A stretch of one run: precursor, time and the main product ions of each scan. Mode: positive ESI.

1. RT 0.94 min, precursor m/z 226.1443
mz 84.0250 abund 5
mz 84.0614 abund 26
mz 98.0417 abund 4
mz 110.0534 abund 14
mz 112.0592 abund 6
mz 125.0547 abund 72
mz 126.0573 abund 5
mz 127.0696 abund 7
mz 142.0707 abund 5
mz 153.0518 abund 6
mz 154.0591 abund 32
mz 155.0629 abund 5
mz 181.1213 abund 19
mz 183.1382 abund 4
mz 209.1167 abund 100
mz 210.1202 abund 8
mz 211.1326 abund 8
mz 226.1461 abund 9

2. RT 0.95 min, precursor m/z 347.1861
mz 83.0408 abund 10
mz 84.0260 abund 26
mz 84.0616 abund 20
mz 86.0774 abund 100
mz 102.0372 abund 11
mz 106.0328 abund 27
mz 127.0718 abund 16
mz 129.0864 abund 20
mz 130.0330 abund 11
mz 131.1019 abund 37
mz 136.0460 abund 60
mz 152.0421 abund 44
mz 187.0949 abund 16
mz 199.0620 abund 11
mz 208.0847 abund 12
mz 216.0882 abund 37
mz 217.0722 abund 30
mz 225.1151 abund 10

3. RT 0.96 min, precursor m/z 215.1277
mz 84.0611 abund 100
mz 86.0765 abund 20
mz 95.0408 abund 21
mz 98.0435 abund 15
mz 110.0539 abund 36
mz 112.0700 abund 23
mz 116.0529 abund 38
mz 125.0528 abund 13
mz 126.0611 abund 18
mz 127.0708 abund 23
mz 129.0888 abund 17
mz 130.0832 abund 22
mz 155.0661 abund 21
mz 158.0760 abund 18
mz 167.0866 abund 16
mz 169.1172 abund 13
mz 175.1047 abund 31
mz 215.1268 abund 27

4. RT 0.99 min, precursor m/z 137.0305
mz 82.0204 abund 13
mz 91.0362 abund 5
mz 92.0053 abund 13
mz 92.0444 abund 3
mz 94.0219 abund 25
mz 103.0360 abund 7
mz 108.0261 abund 2
mz 109.0374 abund 3
mz 110.0178 abund 71
mz 111.0200 abund 3
mz 111.0710 abund 2
mz 111.9991 abund 2
mz 112.0238 abund 3
mz 118.0492 abund 5
mz 119.0184 abund 73
mz 120.0082 abund 10
mz 120.0213 abund 10
mz 137.0310 abund 100

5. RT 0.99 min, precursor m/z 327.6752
mz 84.0249 abund 6
mz 84.0612 abund 75
mz 85.0650 abund 5
mz 86.0771 abund 23
mz 101.0901 abund 5
mz 110.0542 abund 100
mz 111.0581 abund 5
mz 127.0715 abund 6
mz 129.0860 abund 23
mz 130.0331 abund 4
mz 136.0584 abund 11
mz 156.0629 abund 7
mz 187.0597 abund 5
mz 209.0906 abund 5
mz 223.0968 abund 7
mz 227.1033 abund 34
mz 240.1255 abund 5
mz 298.1312 abund 7

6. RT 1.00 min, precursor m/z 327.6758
mz 84.0249 abund 8
mz 84.0616 abund 72
mz 86.0774 abund 9
mz 102.0362 abund 6
mz 110.0543 abund 100
mz 127.0711 abund 8
mz 129.0863 abund 40
mz 130.0337 abund 8
mz 136.0602 abund 28
mz 152.0423 abund 7
mz 155.0684 abund 9
mz 156.0622 abund 6
mz 171.0643 abund 7
mz 209.0899 abund 6
mz 223.0961 abund 15
mz 224.0977 abund 7
mz 227.1032 abund 39
mz 298.1312 abund 9

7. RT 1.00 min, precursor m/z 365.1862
mz 84.0246 abund 15
mz 84.0615 abund 21
mz 86.0769 abund 31
mz 110.0536 abund 81
mz 129.0864 abund 20
mz 152.0424 abund 36
mz 156.0610 abund 14
mz 164.0948 abund 35
mz 166.0463 abund 24
mz 194.1040 abund 14
mz 196.1222 abund 22
mz 212.1166 abund 43
mz 216.0766 abund 19
mz 230.1285 abund 100
mz 235.1074 abund 19
mz 281.1418 abund 68
mz 311.1530 abund 18
mz 329.1621 abund 33

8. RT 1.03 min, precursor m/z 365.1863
mz 84.0615 abund 25
mz 86.0768 abund 51
mz 96.0267 abund 21
mz 110.0538 abund 100
mz 129.0866 abund 19
mz 156.0623 abund 16
mz 164.0927 abund 33
mz 166.0480 abund 33
mz 168.0523 abund 22
mz 194.1048 abund 18
mz 212.1168 abund 37
mz 230.1272 abund 95
mz 234.1119 abund 30
mz 235.1062 abund 16
mz 251.1409 abund 25
mz 281.1410 abund 77
mz 311.1538 abund 26
mz 329.1627 abund 33

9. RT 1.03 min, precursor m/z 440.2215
mz 84.0246 abund 6
mz 84.0616 abund 8
mz 112.0699 abund 9
mz 115.0702 abund 17
mz 127.0723 abund 14
mz 129.0872 abund 14
mz 140.0675 abund 9
mz 155.0684 abund 10
mz 158.0794 abund 10
mz 175.1065 abund 16
mz 212.1288 abund 7
mz 213.1114 abund 8
mz 237.1250 abund 13
mz 255.1358 abund 39
mz 256.1397 abund 12
mz 266.1052 abund 7
mz 312.1581 abund 7
mz 440.2199 abund 100

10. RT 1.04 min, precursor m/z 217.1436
mz 82.0468 abund 6
mz 83.0412 abund 9
mz 84.0240 abund 22
mz 84.0610 abund 100
mz 86.0770 abund 22
mz 91.0349 abund 6
mz 93.0247 abund 10
mz 103.0367 abund 12
mz 107.0427 abund 6
mz 110.0549 abund 30
mz 111.0366 abund 6
mz 115.0329 abund 6
mz 116.0542 abund 64
mz 120.0644 abund 7
mz 127.0734 abund 8
mz 129.0838 abund 14
mz 130.0712 abund 6
mz 155.0654 abund 6

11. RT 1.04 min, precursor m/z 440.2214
mz 84.0252 abund 6
mz 110.0545 abund 4
mz 113.0520 abund 5
mz 115.0685 abund 7
mz 127.0699 abund 9
mz 136.0598 abund 5
mz 140.0662 abund 12
mz 155.0663 abund 5
mz 158.0792 abund 15
mz 175.1053 abund 16
mz 212.1271 abund 9
mz 213.1124 abund 6
mz 237.1243 abund 5
mz 255.1353 abund 47
mz 266.1054 abund 6
mz 380.1875 abund 5
mz 423.1956 abund 10
mz 440.2206 abund 100

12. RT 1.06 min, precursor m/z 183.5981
mz 81.0273 abund 1
mz 83.0410 abund 12
mz 84.0609 abund 2
mz 86.0773 abund 18
mz 87.0782 abund 1
mz 91.0350 abund 3
mz 93.0266 abund 8
mz 97.9508 abund 2
mz 110.0540 abund 100
mz 111.0568 abund 6
mz 116.0532 abund 2
mz 119.0325 abund 5
mz 123.0275 abund 3
mz 136.0607 abund 5
mz 156.0626 abund 7
mz 162.0888 abund 2

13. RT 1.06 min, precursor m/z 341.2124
mz 84.0616 abund 66
mz 86.0780 abund 39
mz 98.0403 abund 19
mz 110.0547 abund 100
mz 112.0684 abund 16
mz 116.0535 abund 30
mz 129.0860 abund 35
mz 130.0712 abund 36
mz 136.0596 abund 24
mz 147.0986 abund 50
mz 148.0638 abund 20
mz 178.1216 abund 18
mz 226.1434 abund 29
mz 240.1219 abund 18
mz 244.1214 abund 24
mz 244.1559 abund 100
mz 245.1622 abund 22
mz 341.2107 abund 41

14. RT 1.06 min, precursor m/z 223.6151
mz 82.0456 abund 5
mz 84.0609 abund 65
mz 86.0769 abund 4
mz 101.0896 abund 7
mz 104.0357 abund 9
mz 106.0314 abund 4
mz 110.0522 abund 5
mz 116.0536 abund 24
mz 125.0538 abund 4
mz 127.0697 abund 11
mz 129.0494 abund 4
mz 129.0862 abund 100
mz 130.0693 abund 3
mz 130.0886 abund 7
mz 139.0710 abund 4
mz 147.0983 abund 7
mz 206.0759 abund 4
mz 209.1195 abund 8

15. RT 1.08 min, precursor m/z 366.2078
mz 86.0782 abund 19
mz 110.0540 abund 100
mz 129.0876 abund 7
mz 138.0498 abund 9
mz 156.0634 abund 8
mz 164.0923 abund 18
mz 166.0472 abund 43
mz 178.1214 abund 18
mz 196.1196 abund 8
mz 212.1187 abund 7
mz 223.1435 abund 21
mz 230.1282 abund 18
mz 234.1123 abund 32
mz 235.1109 abund 22
mz 251.1403 abund 32
mz 253.1198 abund 11
mz 281.1418 abund 27
mz 329.1628 abund 9

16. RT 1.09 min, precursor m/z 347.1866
mz 84.0612 abund 11
mz 86.0773 abund 100
mz 87.0365 abund 20
mz 87.0818 abund 12
mz 120.0496 abund 12
mz 130.0340 abund 48
mz 136.0236 abund 20
mz 148.0464 abund 15
mz 154.0361 abund 17
mz 171.0638 abund 14
mz 175.0589 abund 17
mz 183.0984 abund 21
mz 199.0595 abund 19
mz 200.0424 abund 32
mz 216.0860 abund 31
mz 217.0722 abund 66
mz 230.1274 abund 13
mz 234.0980 abund 10

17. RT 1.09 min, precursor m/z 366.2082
mz 86.0773 abund 18
mz 110.0540 abund 100
mz 136.0606 abund 12
mz 138.0523 abund 8
mz 156.0635 abund 11
mz 164.0920 abund 12
mz 166.0478 abund 61
mz 178.1207 abund 27
mz 190.1223 abund 6
mz 212.1187 abund 7
mz 223.1440 abund 22
mz 230.1273 abund 20
mz 234.1133 abund 23
mz 235.1095 abund 27
mz 251.1408 abund 37
mz 253.1231 abund 5
mz 281.1413 abund 21
mz 329.1639 abund 8

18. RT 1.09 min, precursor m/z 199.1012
mz 83.0427 abund 5
mz 84.0247 abund 3
mz 84.0608 abund 4
mz 86.0777 abund 17
mz 93.0267 abund 7
mz 95.0416 abund 4
mz 110.0541 abund 100
mz 111.0580 abund 6
mz 125.0545 abund 3
mz 136.0728 abund 3
mz 138.0506 abund 4
mz 143.1019 abund 4
mz 153.0880 abund 16
mz 156.0614 abund 3
mz 166.0493 abund 4
mz 178.1216 abund 8
mz 181.0902 abund 6
mz 199.0984 abund 2

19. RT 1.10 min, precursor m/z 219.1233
mz 84.0245 abund 5
mz 84.0605 abund 10
mz 86.0776 abund 100
mz 88.0591 abund 4
mz 96.0321 abund 3
mz 103.0339 abund 4
mz 104.0369 abund 3
mz 109.0481 abund 3
mz 110.0537 abund 18
mz 111.0801 abund 3
mz 120.0636 abund 7
mz 128.0902 abund 11
mz 132.0844 abund 16
mz 172.0845 abund 4
mz 173.0693 abund 4
mz 173.1161 abund 15
mz 174.0724 abund 3
mz 192.0564 abund 3

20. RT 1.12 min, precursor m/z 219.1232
mz 84.0614 abund 15
mz 84.9399 abund 4
mz 86.0768 abund 100
mz 87.0841 abund 4
mz 109.0644 abund 3
mz 110.0537 abund 11
mz 111.0728 abund 4
mz 117.0554 abund 5
mz 120.0643 abund 9
mz 128.0901 abund 10
mz 129.0879 abund 7
mz 132.0859 abund 22
mz 136.0606 abund 4
mz 151.0744 abund 3
mz 166.0524 abund 4
mz 172.0881 abund 3
mz 173.1110 abund 12
mz 178.1082 abund 4

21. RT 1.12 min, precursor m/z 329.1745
mz 84.0237 abund 9
mz 84.0618 abund 21
mz 86.0772 abund 15
mz 110.0560 abund 17
mz 112.0661 abund 6
mz 120.0642 abund 59
mz 127.0706 abund 100
mz 129.0876 abund 23
mz 130.0364 abund 9
mz 155.0672 abund 81
mz 156.0702 abund 9
mz 166.0698 abund 11
mz 169.1212 abund 21
mz 170.1188 abund 6
mz 197.0904 abund 7
mz 226.1424 abund 8
mz 227.1006 abund 5
mz 292.1105 abund 9

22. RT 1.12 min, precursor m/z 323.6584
mz 84.0249 abund 25
mz 84.0619 abund 27
mz 102.0373 abund 17
mz 104.0351 abund 37
mz 127.0715 abund 14
mz 129.0868 abund 28
mz 130.0714 abund 19
mz 141.0857 abund 14
mz 147.0989 abund 26
mz 155.0677 abund 43
mz 169.0844 abund 14
mz 173.0783 abund 16
mz 175.0773 abund 15
mz 175.1061 abund 12
mz 226.1451 abund 16
mz 244.1560 abund 100
mz 314.1090 abund 13
mz 315.1947 abund 32

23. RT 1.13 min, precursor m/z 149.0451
mz 77.0182 abund 21
mz 78.9789 abund 4
mz 79.0340 abund 29
mz 80.0383 abund 6
mz 91.0340 abund 20
mz 92.0405 abund 4
mz 93.0498 abund 5
mz 95.0311 abund 6
mz 102.0268 abund 2
mz 103.0365 abund 100
mz 104.0411 abund 9
mz 105.0252 abund 4
mz 106.0317 abund 2
mz 107.0320 abund 4
mz 108.9832 abund 3
mz 120.0641 abund 3
mz 121.0466 abund 3
mz 130.0485 abund 2

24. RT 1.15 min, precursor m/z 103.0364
mz 75.0013 abund 4
mz 76.0097 abund 2
mz 77.0186 abund 100
mz 78.0232 abund 9
mz 79.0295 abund 2
mz 81.0133 abund 2
mz 93.0528 abund 1
mz 95.0306 abund 19
mz 96.0298 abund 2
mz 103.0368 abund 35

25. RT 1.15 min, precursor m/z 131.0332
mz 75.0023 abund 2
mz 76.0112 abund 1
mz 77.0179 abund 43
mz 78.0217 abund 3
mz 78.9788 abund 2
mz 81.0147 abund 1
mz 86.0757 abund 2
mz 87.0732 abund 2
mz 88.9124 abund 1
mz 90.0358 abund 1
mz 95.0306 abund 10
mz 96.0327 abund 1
mz 101.0214 abund 2
mz 102.0299 abund 12
mz 103.0367 abund 100
mz 104.0398 abund 5
mz 105.0288 abund 13
mz 118.8963 abund 2

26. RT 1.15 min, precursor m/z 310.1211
mz 84.0241 abund 26
mz 91.0368 abund 22
mz 97.0103 abund 29
mz 103.0355 abund 31
mz 120.0643 abund 92
mz 129.0874 abund 33
mz 130.0520 abund 30
mz 132.0656 abund 85
mz 136.0497 abund 25
mz 144.0598 abund 22
mz 152.0431 abund 30
mz 161.0543 abund 38
mz 162.0778 abund 28
mz 166.0727 abund 26
mz 178.0708 abund 40
mz 246.1008 abund 41
mz 264.1136 abund 100
mz 292.1144 abund 25

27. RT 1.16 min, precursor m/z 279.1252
mz 84.0218 abund 15
mz 84.0616 abund 47
mz 86.0396 abund 30
mz 86.0786 abund 54
mz 87.0814 abund 12
mz 103.0374 abund 13
mz 110.0534 abund 36
mz 114.0730 abund 12
mz 120.0633 abund 100
mz 123.0273 abund 12
mz 129.0875 abund 14
mz 136.0491 abund 17
mz 143.0660 abund 25
mz 168.0990 abund 14
mz 171.0634 abund 34
mz 182.0737 abund 13
mz 200.1271 abund 11
mz 227.1104 abund 11

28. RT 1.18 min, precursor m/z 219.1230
mz 84.0601 abund 6
mz 85.9878 abund 5
mz 86.0772 abund 100
mz 87.0802 abund 10
mz 110.0502 abund 5
mz 119.0349 abund 4
mz 126.0214 abund 4
mz 126.0792 abund 4
mz 128.0915 abund 8
mz 129.0840 abund 5
mz 132.0859 abund 35
mz 133.0884 abund 5
mz 139.0145 abund 4
mz 161.1012 abund 4
mz 165.0482 abund 4
mz 171.0471 abund 6
mz 173.1125 abund 10
mz 174.1179 abund 4

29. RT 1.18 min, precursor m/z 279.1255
mz 84.0261 abund 26
mz 84.0624 abund 45
mz 86.0411 abund 19
mz 86.0769 abund 100
mz 110.0530 abund 37
mz 115.0679 abund 12
mz 120.0641 abund 79
mz 129.0869 abund 69
mz 130.0340 abund 13
mz 130.0722 abund 25
mz 136.0455 abund 26
mz 136.0595 abund 18
mz 143.0662 abund 29
mz 143.1032 abund 27
mz 147.0979 abund 22
mz 156.0685 abund 11
mz 171.0641 abund 36
mz 275.1616 abund 11

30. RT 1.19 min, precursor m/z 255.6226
mz 84.0622 abund 13
mz 110.0546 abund 54
mz 111.0595 abund 12
mz 120.0648 abund 16
mz 127.0714 abund 10
mz 128.0927 abund 12
mz 129.0870 abund 24
mz 155.0649 abund 14
mz 166.0479 abund 11
mz 194.1084 abund 13
mz 195.1033 abund 100
mz 196.1081 abund 11
mz 197.1184 abund 20
mz 206.0826 abund 9
mz 223.1484 abund 11
mz 234.1135 abund 9
mz 235.1139 abund 9
mz 237.1196 abund 9

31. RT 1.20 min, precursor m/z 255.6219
mz 84.0608 abund 14
mz 86.0774 abund 16
mz 110.0535 abund 62
mz 116.0559 abund 11
mz 120.0626 abund 14
mz 125.0536 abund 11
mz 127.0714 abund 16
mz 129.0876 abund 9
mz 138.0484 abund 10
mz 155.0708 abund 10
mz 156.0616 abund 10
mz 175.1042 abund 10
mz 178.0842 abund 9
mz 194.1125 abund 11
mz 195.1008 abund 100
mz 197.1171 abund 16
mz 206.0825 abund 16
mz 234.1169 abund 18

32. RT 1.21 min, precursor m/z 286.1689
mz 82.0453 abund 14
mz 84.0613 abund 21
mz 86.0772 abund 58
mz 110.0545 abund 54
mz 116.0532 abund 100
mz 120.0627 abund 22
mz 129.0882 abund 22
mz 143.0641 abund 20
mz 143.1033 abund 24
mz 152.0412 abund 14
mz 169.0830 abund 16
mz 175.1025 abund 25
mz 183.1350 abund 21
mz 185.0859 abund 13
mz 187.0953 abund 28
mz 211.1320 abund 18
mz 215.1271 abund 14
mz 229.0894 abund 14

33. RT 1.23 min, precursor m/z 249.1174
mz 84.0614 abund 100
mz 86.0774 abund 29
mz 88.0227 abund 17
mz 95.0396 abund 17
mz 102.0378 abund 17
mz 104.0349 abund 32
mz 110.0057 abund 34
mz 110.0538 abund 58
mz 111.0123 abund 19
mz 113.0911 abund 18
mz 120.0634 abund 37
mz 129.0849 abund 22
mz 133.0150 abund 51
mz 136.0611 abund 29
mz 142.0890 abund 31
mz 150.0445 abund 31
mz 166.0729 abund 25
mz 167.0779 abund 23

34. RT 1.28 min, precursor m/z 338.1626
mz 84.0249 abund 77
mz 84.0612 abund 26
mz 102.0365 abund 51
mz 129.0878 abund 19
mz 130.0339 abund 67
mz 148.0456 abund 49
mz 157.0956 abund 18
mz 169.0834 abund 19
mz 199.0965 abund 21
mz 227.0932 abund 28
mz 241.0744 abund 36
mz 241.1207 abund 40
mz 258.1472 abund 44
mz 259.0833 abund 17
mz 269.1154 abund 21
mz 285.1564 abund 20
mz 286.1436 abund 100
mz 287.1425 abund 17

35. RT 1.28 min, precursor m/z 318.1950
mz 84.0231 abund 5
mz 84.0619 abund 8
mz 86.0772 abund 100
mz 87.0358 abund 8
mz 102.0373 abund 4
mz 112.0685 abund 4
mz 116.0527 abund 5
mz 128.0898 abund 5
mz 130.0333 abund 5
mz 143.1033 abund 11
mz 171.0993 abund 6
mz 173.1153 abund 41
mz 174.1183 abund 6
mz 185.1514 abund 35
mz 201.1116 abund 7
mz 215.1297 abund 6
mz 219.1233 abund 7
mz 225.1102 abund 4

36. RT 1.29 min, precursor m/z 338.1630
mz 84.0252 abund 60
mz 84.0609 abund 13
mz 86.0771 abund 15
mz 102.0375 abund 39
mz 112.0699 abund 17
mz 129.0866 abund 12
mz 130.0347 abund 36
mz 136.0609 abund 10
mz 148.0455 abund 33
mz 157.0947 abund 9
mz 199.0957 abund 8
mz 227.0923 abund 15
mz 241.0704 abund 18
mz 241.1197 abund 50
mz 258.1461 abund 37
mz 269.1161 abund 19
mz 286.1424 abund 100
mz 287.1489 abund 13

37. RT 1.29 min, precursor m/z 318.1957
mz 84.0248 abund 5
mz 84.0616 abund 6
mz 86.0770 abund 100
mz 87.0377 abund 5
mz 102.0376 abund 5
mz 110.0538 abund 8
mz 120.0645 abund 4
mz 128.0915 abund 8
mz 129.0877 abund 12
mz 130.0332 abund 4
mz 143.1019 abund 12
mz 159.0772 abund 5
mz 171.0985 abund 5
mz 173.1151 abund 42
mz 175.1048 abund 4
mz 185.1514 abund 10
mz 201.1115 abund 4
mz 219.1231 abund 4

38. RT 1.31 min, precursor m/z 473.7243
mz 86.0409 abund 31
mz 86.0779 abund 96
mz 129.0869 abund 55
mz 143.1032 abund 100
mz 157.1195 abund 33
mz 177.0778 abund 16
mz 183.1381 abund 32
mz 185.1160 abund 19
mz 185.1551 abund 20
mz 199.1009 abund 16
mz 211.0954 abund 20
mz 244.0837 abund 32
mz 245.0683 abund 23
mz 262.0932 abund 21
mz 299.1611 abund 17
mz 351.6588 abund 19
mz 388.6699 abund 49
mz 389.1681 abund 30

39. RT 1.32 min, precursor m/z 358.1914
mz 84.0254 abund 29
mz 84.0619 abund 46
mz 86.0409 abund 47
mz 86.0774 abund 100
mz 102.0360 abund 14
mz 110.0533 abund 35
mz 129.0864 abund 32
mz 130.0313 abund 17
mz 132.0855 abund 65
mz 141.0885 abund 17
mz 143.1021 abund 25
mz 147.0635 abund 15
mz 148.0455 abund 25
mz 169.0843 abund 23
mz 181.0845 abund 21
mz 183.1379 abund 76
mz 189.0753 abund 36
mz 189.1094 abund 54

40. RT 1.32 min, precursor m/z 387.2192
mz 84.0247 abund 16
mz 84.0628 abund 6
mz 86.0769 abund 23
mz 102.0376 abund 16
mz 104.0377 abund 9
mz 129.0521 abund 6
mz 129.0867 abund 17
mz 130.0361 abund 6
mz 131.0688 abund 5
mz 136.0641 abund 6
mz 143.0656 abund 6
mz 148.0466 abund 7
mz 173.1155 abund 54
mz 174.1187 abund 11
mz 175.1014 abund 5
mz 187.0947 abund 100
mz 197.1181 abund 21
mz 215.1284 abund 23

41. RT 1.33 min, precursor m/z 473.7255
mz 84.0610 abund 21
mz 86.0408 abund 34
mz 86.0771 abund 87
mz 129.0878 abund 39
mz 143.1032 abund 100
mz 157.1197 abund 22
mz 159.0635 abund 20
mz 171.0992 abund 22
mz 177.0729 abund 20
mz 244.0777 abund 19
mz 244.1222 abund 25
mz 245.0671 abund 31
mz 262.0926 abund 19
mz 299.1670 abund 22
mz 302.0949 abund 18
mz 388.6664 abund 18
mz 389.1726 abund 19
mz 459.2111 abund 19

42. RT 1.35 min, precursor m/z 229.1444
mz 84.0250 abund 100
mz 84.0611 abund 82
mz 86.0775 abund 92
mz 93.0248 abund 21
mz 96.0630 abund 28
mz 110.0538 abund 73
mz 116.0520 abund 30
mz 120.0664 abund 14
mz 128.9250 abund 20
mz 129.0837 abund 30
mz 132.0858 abund 16
mz 164.0583 abund 14
mz 165.0576 abund 14
mz 182.0161 abund 47
mz 183.0206 abund 29
mz 183.1005 abund 22
mz 183.1329 abund 24
mz 229.1423 abund 26

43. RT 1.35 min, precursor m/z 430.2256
mz 84.0612 abund 47
mz 86.0779 abund 82
mz 102.0365 abund 27
mz 110.0547 abund 44
mz 127.0721 abund 27
mz 129.0875 abund 52
mz 130.0344 abund 60
mz 143.0657 abund 40
mz 143.1060 abund 28
mz 144.0734 abund 16
mz 147.0620 abund 53
mz 148.0476 abund 17
mz 152.0693 abund 18
mz 171.0632 abund 100
mz 171.1010 abund 18
mz 187.0967 abund 23
mz 189.0768 abund 19
mz 256.1558 abund 17

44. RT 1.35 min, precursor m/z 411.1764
mz 84.0614 abund 65
mz 86.0772 abund 20
mz 127.0721 abund 53
mz 129.0867 abund 100
mz 136.0623 abund 19
mz 159.0729 abund 17
mz 189.0771 abund 18
mz 197.1166 abund 27
mz 197.1514 abund 14
mz 217.1090 abund 16
mz 262.1304 abund 17
mz 314.1649 abund 15
mz 327.1279 abund 62
mz 328.1375 abund 22
mz 338.1599 abund 21
mz 357.1418 abund 26
mz 375.1617 abund 20
mz 409.2030 abund 23

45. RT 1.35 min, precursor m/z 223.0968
mz 82.0470 abund 2
mz 84.0261 abund 2
mz 84.0634 abund 7
mz 94.0620 abund 3
mz 95.0321 abund 2
mz 96.0677 abund 3
mz 103.0373 abund 25
mz 107.0689 abund 2
mz 118.0575 abund 3
mz 120.0645 abund 100
mz 121.0673 abund 6
mz 130.0487 abund 21
mz 132.0284 abund 10
mz 136.9126 abund 3
mz 158.0461 abund 11
mz 163.0201 abund 3
mz 168.0146 abund 3
mz 175.0742 abund 5

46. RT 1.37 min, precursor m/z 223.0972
mz 82.0456 abund 2
mz 84.0616 abund 6
mz 91.0366 abund 2
mz 93.0499 abund 2
mz 103.0359 abund 19
mz 107.0298 abund 3
mz 115.0338 abund 2
mz 120.0644 abund 100
mz 121.0670 abund 4
mz 129.0857 abund 3
mz 130.0505 abund 5
mz 132.0288 abund 11
mz 152.1285 abund 2
mz 154.9239 abund 2
mz 157.0606 abund 2
mz 158.0467 abund 6
mz 175.0747 abund 4
mz 181.0910 abund 2

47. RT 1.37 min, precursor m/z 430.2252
mz 84.0623 abund 12
mz 86.0414 abund 33
mz 86.0773 abund 60
mz 101.0539 abund 29
mz 102.0369 abund 14
mz 116.0577 abund 11
mz 129.0864 abund 47
mz 132.0873 abund 13
mz 143.0674 abund 37
mz 143.1051 abund 14
mz 147.0613 abund 67
mz 152.0662 abund 15
mz 159.0649 abund 12
mz 171.0628 abund 100
mz 187.0954 abund 19
mz 201.1131 abund 13
mz 244.1227 abund 12
mz 260.1521 abund 17

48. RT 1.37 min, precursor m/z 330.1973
mz 84.0612 abund 28
mz 86.0771 abund 24
mz 87.0133 abund 18
mz 91.0356 abund 26
mz 97.0102 abund 20
mz 120.0644 abund 98
mz 130.0482 abund 24
mz 132.0651 abund 75
mz 143.0421 abund 24
mz 166.0720 abund 19
mz 178.0750 abund 24
mz 198.0781 abund 20
mz 246.1024 abund 48
mz 264.1153 abund 100
mz 265.1189 abund 34
mz 292.1105 abund 79
mz 293.1161 abund 20
mz 310.1218 abund 39

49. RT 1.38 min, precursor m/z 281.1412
mz 84.0248 abund 14
mz 84.0618 abund 100
mz 85.0186 abund 14
mz 86.0769 abund 25
mz 88.0190 abund 12
mz 107.0313 abund 38
mz 110.0528 abund 31
mz 114.0490 abund 12
mz 116.0555 abund 12
mz 120.0641 abund 53
mz 123.0270 abund 11
mz 129.0855 abund 40
mz 130.0744 abund 14
mz 136.0400 abund 12
mz 136.0609 abund 66
mz 163.0749 abund 11
mz 182.0711 abund 13
mz 191.0702 abund 11

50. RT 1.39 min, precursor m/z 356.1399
mz 82.0449 abund 14
mz 84.0245 abund 48
mz 84.0611 abund 42
mz 86.0399 abund 64
mz 86.0777 abund 77
mz 110.0544 abund 60
mz 120.0625 abund 25
mz 129.0873 abund 50
mz 130.0345 abund 33
mz 143.1024 abund 49
mz 148.0451 abund 57
mz 171.0585 abund 16
mz 181.0851 abund 42
mz 183.1357 abund 60
mz 189.0742 abund 100
mz 209.0829 abund 31
mz 261.1332 abund 27
mz 262.1447 abund 20

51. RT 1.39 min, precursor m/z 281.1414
mz 84.0614 abund 50
mz 85.0211 abund 13
mz 86.0784 abund 28
mz 91.0349 abund 32
mz 102.0357 abund 15
mz 103.0361 abund 13
mz 110.0531 abund 36
mz 119.0324 abund 15
mz 120.0645 abund 20
mz 123.0283 abund 23
mz 129.0878 abund 50
mz 136.0594 abund 100
mz 140.0677 abund 13
mz 146.0472 abund 17
mz 160.0618 abund 19
mz 165.0402 abund 79
mz 175.1035 abund 15
mz 182.0691 abund 32

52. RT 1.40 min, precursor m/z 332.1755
mz 84.0244 abund 17
mz 84.0611 abund 32
mz 86.0775 abund 100
mz 90.0360 abund 18
mz 98.0823 abund 7
mz 102.0369 abund 26
mz 110.0550 abund 12
mz 114.0487 abund 7
mz 116.0549 abund 9
mz 120.0620 abund 7
mz 122.0439 abund 33
mz 129.0848 abund 16
mz 155.0696 abund 10
mz 156.0622 abund 16
mz 201.0753 abund 61
mz 202.0778 abund 14
mz 215.1271 abund 41
mz 231.1111 abund 12

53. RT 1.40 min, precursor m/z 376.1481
mz 84.0612 abund 27
mz 86.0766 abund 37
mz 87.0364 abund 13
mz 116.0528 abund 18
mz 129.0867 abund 24
mz 150.0422 abund 15
mz 150.0763 abund 13
mz 159.0629 abund 14
mz 181.0834 abund 40
mz 198.1002 abund 20
mz 201.1114 abund 25
mz 209.0785 abund 20
mz 216.1114 abund 100
mz 217.1143 abund 16
mz 247.0963 abund 15
mz 293.1400 abund 21
mz 294.1468 abund 16
mz 341.1611 abund 24

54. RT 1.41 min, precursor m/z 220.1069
mz 84.0615 abund 11
mz 86.0776 abund 23
mz 91.0346 abund 7
mz 93.0526 abund 9
mz 98.0064 abund 18
mz 103.0362 abund 18
mz 110.0555 abund 19
mz 112.0696 abund 9
mz 116.0518 abund 7
mz 120.0649 abund 100
mz 130.0487 abund 8
mz 132.0307 abund 16
mz 157.0626 abund 7
mz 158.0445 abund 19
mz 159.0492 abund 10
mz 175.0754 abund 10
mz 184.1001 abund 6
mz 202.0946 abund 7

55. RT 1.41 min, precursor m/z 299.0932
mz 82.0457 abund 22
mz 84.0607 abund 61
mz 86.0774 abund 100
mz 110.0537 abund 93
mz 113.0212 abund 19
mz 120.0647 abund 28
mz 126.0759 abund 35
mz 128.0542 abund 25
mz 129.0867 abund 41
mz 143.1043 abund 20
mz 155.1017 abund 27
mz 170.0545 abund 23
mz 172.0837 abund 77
mz 173.1163 abund 46
mz 201.1131 abund 38
mz 202.1179 abund 24
mz 234.1027 abund 30
mz 254.1356 abund 22

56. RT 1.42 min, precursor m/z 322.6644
mz 86.0410 abund 48
mz 86.0775 abund 59
mz 110.0536 abund 12
mz 129.0872 abund 9
mz 130.0771 abund 11
mz 143.0681 abund 22
mz 143.1025 abund 100
mz 159.0630 abund 12
mz 171.0644 abund 20
mz 173.1146 abund 14
mz 175.1057 abund 23
mz 181.0851 abund 10
mz 187.0630 abund 9
mz 189.0708 abund 10
mz 269.1173 abund 8
mz 281.0145 abund 8
mz 300.1104 abund 9
mz 304.1537 abund 9

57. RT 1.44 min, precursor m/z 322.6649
mz 84.0612 abund 15
mz 86.0408 abund 54
mz 86.0774 abund 91
mz 97.0587 abund 7
mz 115.0691 abund 11
mz 116.0535 abund 11
mz 120.0655 abund 10
mz 141.0508 abund 6
mz 143.0663 abund 19
mz 143.1034 abund 100
mz 158.0789 abund 29
mz 159.0619 abund 12
mz 171.0636 abund 21
mz 171.0994 abund 7
mz 173.1164 abund 13
mz 175.1051 abund 48
mz 187.0615 abund 13
mz 304.1512 abund 8

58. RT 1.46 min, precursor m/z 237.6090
mz 84.0598 abund 30
mz 85.0633 abund 6
mz 86.0415 abund 10
mz 86.0814 abund 13
mz 102.0345 abund 11
mz 108.0392 abund 13
mz 113.0534 abund 7
mz 120.0638 abund 100
mz 121.0650 abund 6
mz 129.0858 abund 26
mz 134.9850 abund 7
mz 136.0629 abund 6
mz 156.1100 abund 6
mz 159.0802 abund 6
mz 165.0421 abund 6
mz 175.1070 abund 17
mz 183.9031 abund 7
mz 213.0933 abund 6

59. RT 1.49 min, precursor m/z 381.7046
mz 84.0239 abund 12
mz 91.0361 abund 14
mz 98.0429 abund 12
mz 102.0372 abund 10
mz 110.0527 abund 15
mz 119.0339 abund 15
mz 120.0493 abund 10
mz 129.0869 abund 71
mz 136.0605 abund 100
mz 156.0618 abund 15
mz 181.0849 abund 35
mz 202.0735 abund 12
mz 215.1268 abund 53
mz 239.1372 abund 27
mz 240.1241 abund 12
mz 244.1551 abund 12
mz 297.1376 abund 18
mz 360.1912 abund 10

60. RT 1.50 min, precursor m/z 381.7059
mz 84.0623 abund 19
mz 86.0768 abund 14
mz 92.0382 abund 7
mz 110.0532 abund 14
mz 112.0695 abund 8
mz 119.0324 abund 9
mz 129.0499 abund 13
mz 129.0866 abund 37
mz 136.0603 abund 100
mz 137.0656 abund 7
mz 147.0271 abund 7
mz 156.0616 abund 7
mz 215.1270 abund 25
mz 239.1015 abund 9
mz 239.1400 abund 13
mz 240.1235 abund 21
mz 297.1353 abund 14
mz 343.2275 abund 7

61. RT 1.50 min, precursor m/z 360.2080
mz 84.0622 abund 42
mz 86.0403 abund 15
mz 86.0773 abund 100
mz 115.0352 abund 10
mz 127.0699 abund 28
mz 129.0858 abund 44
mz 139.0737 abund 11
mz 140.0740 abund 11
mz 143.1033 abund 12
mz 148.0461 abund 22
mz 157.0434 abund 12
mz 175.1086 abund 12
mz 183.1372 abund 27
mz 185.1527 abund 51
mz 189.0755 abund 39
mz 191.0704 abund 11
mz 216.1132 abund 10
mz 247.1205 abund 26

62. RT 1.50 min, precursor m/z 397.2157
mz 86.0768 abund 12
mz 96.0256 abund 11
mz 101.0878 abund 13
mz 110.0546 abund 100
mz 126.1158 abund 17
mz 127.0730 abund 18
mz 143.1037 abund 27
mz 155.0645 abund 20
mz 204.1203 abund 12
mz 206.0717 abund 14
mz 209.0827 abund 13
mz 210.0717 abund 14
mz 227.1009 abund 24
mz 268.0696 abund 18
mz 279.1200 abund 12
mz 290.1504 abund 12
mz 297.1469 abund 12
mz 314.1725 abund 14

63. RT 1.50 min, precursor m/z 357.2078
mz 84.0245 abund 30
mz 84.0617 abund 18
mz 86.0411 abund 24
mz 86.0770 abund 100
mz 87.0796 abund 11
mz 129.0860 abund 77
mz 130.0339 abund 34
mz 136.0620 abund 13
mz 143.1011 abund 14
mz 147.0623 abund 37
mz 183.1372 abund 20
mz 185.1520 abund 34
mz 187.0958 abund 13
mz 189.0732 abund 26
mz 222.1099 abund 15
mz 240.1247 abund 12
mz 244.1196 abund 57
mz 272.1719 abund 12

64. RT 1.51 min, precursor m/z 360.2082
mz 84.0252 abund 12
mz 84.0612 abund 24
mz 86.0406 abund 21
mz 86.0778 abund 100
mz 87.0814 abund 10
mz 110.0550 abund 10
mz 129.0853 abund 15
mz 130.0349 abund 6
mz 141.0871 abund 7
mz 143.1049 abund 12
mz 147.0610 abund 11
mz 148.0453 abund 27
mz 156.0644 abund 7
mz 175.1048 abund 7
mz 183.1382 abund 10
mz 185.1522 abund 23
mz 189.0737 abund 12
mz 247.1140 abund 15

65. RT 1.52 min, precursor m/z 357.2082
mz 84.0626 abund 28
mz 86.0771 abund 100
mz 110.0522 abund 24
mz 115.0676 abund 18
mz 125.0540 abund 13
mz 129.0861 abund 81
mz 130.0339 abund 18
mz 130.0894 abund 13
mz 139.0719 abund 20
mz 147.0620 abund 46
mz 148.0452 abund 24
mz 183.0667 abund 12
mz 185.1510 abund 35
mz 187.0948 abund 23
mz 189.0758 abund 33
mz 226.1083 abund 12
mz 244.1201 abund 62
mz 247.1224 abund 29

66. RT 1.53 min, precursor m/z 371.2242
mz 84.0235 abund 16
mz 84.0613 abund 100
mz 86.0404 abund 16
mz 86.0782 abund 17
mz 110.0544 abund 37
mz 115.0694 abund 15
mz 127.0712 abund 67
mz 129.0499 abund 22
mz 129.0878 abund 35
mz 130.0700 abund 67
mz 136.0613 abund 24
mz 147.1002 abund 50
mz 197.1166 abund 65
mz 211.0930 abund 18
mz 268.1336 abund 21
mz 275.1765 abund 16
mz 343.2315 abund 17
mz 371.2237 abund 69

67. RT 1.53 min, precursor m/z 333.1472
mz 84.0265 abund 32
mz 84.0606 abund 14
mz 86.0766 abund 68
mz 87.0795 abund 15
mz 102.0384 abund 16
mz 110.0570 abund 15
mz 120.0596 abund 13
mz 129.0871 abund 76
mz 130.0347 abund 38
mz 130.0487 abund 43
mz 132.0650 abund 48
mz 132.0859 abund 18
mz 157.0780 abund 17
mz 159.0782 abund 100
mz 170.0474 abund 45
mz 175.1018 abund 15
mz 201.0752 abund 48
mz 215.1303 abund 15

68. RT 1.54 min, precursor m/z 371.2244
mz 84.0268 abund 40
mz 84.0613 abund 72
mz 86.0772 abund 100
mz 102.0354 abund 15
mz 110.0514 abund 18
mz 116.0533 abund 20
mz 117.0588 abund 16
mz 126.0768 abund 21
mz 129.0514 abund 28
mz 129.0867 abund 36
mz 130.0695 abund 42
mz 147.0975 abund 31
mz 173.1153 abund 22
mz 175.0988 abund 18
mz 197.1165 abund 76
mz 207.1015 abund 15
mz 270.1688 abund 17
mz 371.2222 abund 43

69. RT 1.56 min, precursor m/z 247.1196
mz 84.0611 abund 18
mz 86.0767 abund 100
mz 88.0213 abund 9
mz 104.0348 abund 8
mz 110.0538 abund 17
mz 112.0692 abund 8
mz 115.0355 abund 9
mz 116.0532 abund 41
mz 129.0858 abund 13
mz 130.0460 abund 9
mz 132.0867 abund 29
mz 155.0007 abund 5
mz 155.1063 abund 13
mz 179.0927 abund 5
mz 186.1162 abund 8
mz 201.1119 abund 25
mz 230.1148 abund 9
mz 233.0432 abund 6

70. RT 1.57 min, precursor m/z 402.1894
mz 84.0613 abund 78
mz 86.0774 abund 100
mz 110.0523 abund 30
mz 129.0860 abund 69
mz 130.0341 abund 33
mz 148.0484 abund 39
mz 155.0689 abund 30
mz 173.0809 abund 47
mz 173.1167 abund 51
mz 185.0813 abund 44
mz 195.1384 abund 32
mz 201.1090 abund 38
mz 215.1247 abund 40
mz 221.1186 abund 36
mz 235.0875 abund 33
mz 320.1894 abund 35
mz 361.6724 abund 34
mz 373.1694 abund 48

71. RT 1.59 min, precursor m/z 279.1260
mz 84.0614 abund 5
mz 86.0431 abund 2
mz 86.0773 abund 3
mz 91.0357 abund 18
mz 92.0395 abund 3
mz 100.0026 abund 2
mz 110.0531 abund 4
mz 112.0049 abund 8
mz 114.0379 abund 2
mz 116.0540 abund 36
mz 119.0333 abund 22
mz 120.0630 abund 3
mz 129.0886 abund 2
mz 130.0184 abund 2
mz 136.0603 abund 100
mz 137.0611 abund 6
mz 158.0134 abund 9
mz 235.0710 abund 4

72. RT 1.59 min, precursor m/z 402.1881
mz 84.0619 abund 100
mz 86.0785 abund 22
mz 129.0857 abund 21
mz 130.0337 abund 44
mz 148.0463 abund 45
mz 155.0676 abund 26
mz 167.0679 abund 23
mz 173.0791 abund 19
mz 175.1059 abund 17
mz 185.0811 abund 24
mz 197.1144 abund 30
mz 215.1302 abund 22
mz 235.0808 abund 29
mz 240.1250 abund 21
mz 258.1364 abund 35
mz 269.1375 abund 17
mz 355.1526 abund 24
mz 374.1694 abund 16

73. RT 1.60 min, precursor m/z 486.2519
mz 86.0778 abund 33
mz 101.0533 abund 11
mz 112.0664 abund 12
mz 120.0659 abund 14
mz 129.0883 abund 12
mz 131.1014 abund 38
mz 145.0404 abund 12
mz 157.0843 abund 10
mz 171.0668 abund 12
mz 187.0549 abund 12
mz 187.0952 abund 37
mz 225.1097 abund 14
mz 245.1027 abund 100
mz 246.1071 abund 21
mz 257.1351 abund 9
mz 301.1464 abund 10
mz 377.1800 abund 11
mz 393.2187 abund 10

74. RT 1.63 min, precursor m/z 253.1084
mz 84.0239 abund 9
mz 84.0619 abund 13
mz 84.9434 abund 3
mz 85.0657 abund 3
mz 86.0776 abund 17
mz 95.0412 abund 4
mz 100.0576 abund 4
mz 110.0533 abund 32
mz 112.0725 abund 4
mz 120.0643 abund 100
mz 121.0694 abund 6
mz 129.0876 abund 6
mz 136.0488 abund 4
mz 144.0647 abund 8
mz 166.0723 abund 12
mz 167.0778 abund 4
mz 184.0535 abund 3
mz 207.0994 abund 5

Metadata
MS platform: maXis
Sample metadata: time: 72 h anaerobic incubation; medium: reinforced clostridial medium with bile salts; method: polar C18 reverse phase, positive ESI, maXis Q-ToF; run type: medium control; extract: methanol; strain: Gardnerella vaginalis JCP8151B
Dataset: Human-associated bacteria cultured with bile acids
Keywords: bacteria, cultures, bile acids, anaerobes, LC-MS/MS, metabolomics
